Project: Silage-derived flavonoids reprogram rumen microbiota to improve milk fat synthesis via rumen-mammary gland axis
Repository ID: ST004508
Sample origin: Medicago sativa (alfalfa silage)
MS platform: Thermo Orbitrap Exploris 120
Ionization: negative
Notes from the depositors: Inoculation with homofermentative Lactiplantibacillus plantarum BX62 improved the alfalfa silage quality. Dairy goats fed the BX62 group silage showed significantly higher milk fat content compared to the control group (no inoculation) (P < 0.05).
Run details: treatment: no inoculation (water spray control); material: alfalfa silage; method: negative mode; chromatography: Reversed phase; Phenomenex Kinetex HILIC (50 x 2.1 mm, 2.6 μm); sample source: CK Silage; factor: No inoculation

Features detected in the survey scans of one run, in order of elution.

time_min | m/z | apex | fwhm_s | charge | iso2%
3.12 | 367.102 | 3.2e6 | 4 | - | -
3.12 | 695.170 | 3.0e6 | 4 | 2 | -
3.12 | 287.185 | 2.3e6 | 3 | - | -
3.12 | 651.312 | 1.3e6 | 5 | - | -
3.12 | 417.117 | 1.3e6 | 2 | - | -
3.12 | 296.051 | 1.1e6 | 15 | - | -
3.12 | 229.107 | 9.6e5 | 9 | - | -
3.12 | 462.215 | 3.3e6 | 9 | 1 | -
3.12 | 397.114 | 2.4e6 | 4 | - | -
3.12 | 363.071 | 2.4e6 | 3 | - | -
3.12 | 363.129 | 2.3e6 | 4 | - | -
3.12 | 299.160 | 2.3e6 | 3 | - | -
3.12 | 248.092 | 1.4e6 | 5 | - | -
3.12 | 314.123 | 1.3e6 | 8 | - | -
3.12 | 307.117 | 1.2e6 | 5 | - | -
3.12 | 200.092 | 1.1e6 | 4 | - | -
3.12 | 373.150 | 1.0e6 | 3 | - | -
3.12 | 599.212 | 9.9e5 | 12 | - | -
3.12 | 510.186 | 9.8e5 | 6 | - | -
3.13 | 305.105 | 5.9e6 | 5 | - | -
3.13 | 1033.708 | 4.3e6 | 4 | 2 | -
3.13 | 583.200 | 3.4e6 | 3 | 1 | -
3.13 | 259.118 | 2.8e6 | 6 | - | -
3.13 | 320.215 | 2.4e6 | 6 | - | -
3.13 | 466.174 | 2.2e6 | 6 | - | -
3.13 | 397.198 | 1.8e6 | 5 | - | -
3.13 | 363.226 | 1.6e6 | 5 | - | -
3.13 | 378.154 | 1.6e6 | 3 | - | -
3.13 | 781.309 | 1.6e6 | 5 | 1 | -
3.13 | 392.073 | 1.5e6 | 3 | - | -
3.13 | 629.222 | 1.4e6 | 8 | - | -
3.13 | 295.062 | 1.1e6 | 3 | - | -
3.13 | 795.183 | 1.0e6 | 2 | - | -
3.13 | 345.096 | 1.0e6 | 2 | - | -
3.13 | 637.296 | 9.7e5 | 5 | - | -
3.13 | 239.059 | 9.3e5 | 3 | - | -
3.13 | 387.131 | 7.4e6 | 5 | - | -
3.13 | 943.175 | 6.1e6 | 4 | 1 | -
3.13 | 696.177 | 5.5e6 | 3 | 2 | -
3.13 | 309.017 | 3.7e6 | 4 | - | -
3.13 | 329.065 | 3.4e6 | 4 | - | -
3.13 | 708.176 | 3.3e6 | 3 | 1 | -
3.13 | 397.140 | 2.7e6 | 3 | - | -
3.13 | 211.060 | 2.1e6 | 4 | - | -
3.13 | 421.186 | 1.5e6 | 3 | - | -
3.13 | 268.105 | 1.4e6 | 3 | - | -
3.13 | 464.094 | 1.4e6 | 7 | - | -
3.13 | 435.185 | 1.2e6 | 2 | - | -
3.13 | 725.300 | 1.0e6 | 1 | - | -
3.14 | 537.217 | 6.8e6 | 3 | 1 | -
3.14 | 1011.201 | 6.5e6 | 2 | 1 | 19
3.14 | 945.190 | 5.8e6 | 4 | 2 | -
3.14 | 867.326 | 2.5e6 | 3 | 1 | -
3.14 | 395.125 | 2.3e6 | 3 | - | -
3.14 | 383.125 | 1.9e6 | 5 | - | -
3.14 | 461.147 | 1.6e6 | 5 | - | -
3.14 | 767.259 | 1.4e6 | 4 | - | -
3.14 | 269.175 | 1.0e6 | 3 | - | -
3.14 | 825.294 | 1.0e6 | 5 | - | -
3.14 | 295.118 | 9.6e5 | 6 | - | -
3.14 | 659.122 | 9.1e5 | 1 | - | -
3.15 | 757.196 | 6.4e6 | 4 | 1 | -
3.15 | 419.169 | 4.5e6 | 3 | 1 | -
3.15 | 819.233 | 4.1e6 | 6 | 1 | -
3.15 | 353.086 | 3.0e6 | 9 | - | -
3.15 | 413.146 | 2.3e6 | 3 | - | -
3.15 | 258.098 | 1.6e6 | 5 | - | -
3.15 | 561.218 | 1.6e6 | 7 | - | -
3.15 | 462.190 | 1.5e6 | 3 | - | -
3.15 | 429.175 | 5.7e6 | 4 | 1 | -
3.15 | 1018.201 | 5.4e6 | 4 | 2 | -
3.15 | 417.154 | 2.7e6 | 3 | - | -
3.15 | 309.133 | 2.6e6 | 7 | - | -
3.15 | 392.169 | 2.2e6 | 3 | - | -
3.15 | 400.070 | 2.2e6 | 4 | 2 | -
3.15 | 387.107 | 2.1e6 | 2 | - | -
3.15 | 285.133 | 2.0e6 | 7 | - | -
3.15 | 458.238 | 1.7e6 | 11 | - | -
3.15 | 220.097 | 1.5e6 | 2 | - | -
3.15 | 242.102 | 1.4e6 | 4 | - | -
3.15 | 388.135 | 1.4e6 | 5 | - | -
3.15 | 369.096 | 1.4e6 | 2 | - | -
3.15 | 411.117 | 1.1e6 | 2 | - | -
3.15 | 1053.249 | 1.0e6 | 3 | - | -
3.15 | 457.172 | 9.9e5 | 3 | - | -
3.16 | 681.172 | 2.7e6 | 3 | 2 | -
3.16 | 541.158 | 2.5e6 | 4 | - | -
3.16 | 391.567 | 2.2e6 | 4 | - | -
3.16 | 551.233 | 1.9e6 | 4 | - | -
3.16 | 477.102 | 1.9e6 | 3 | - | -
3.16 | 495.092 | 1.7e6 | 8 | - | -
3.16 | 615.241 | 1.5e6 | 5 | - | -
3.16 | 371.133 | 1.3e6 | 4 | - | -
3.16 | 246.076 | 1.1e6 | 6 | - | -
3.16 | 533.186 | 9.5e5 | 2 | - | -
3.16 | 199.133 | 9.2e5 | 2 | - | -
3.16 | 930.186 | 7.3e6 | 4 | 2 | -
3.16 | 339.122 | 3.9e6 | 3 | 1 | -
3.16 | 300.144 | 3.8e6 | 4 | - | -
3.16 | 327.122 | 3.0e6 | 3 | 1 | -
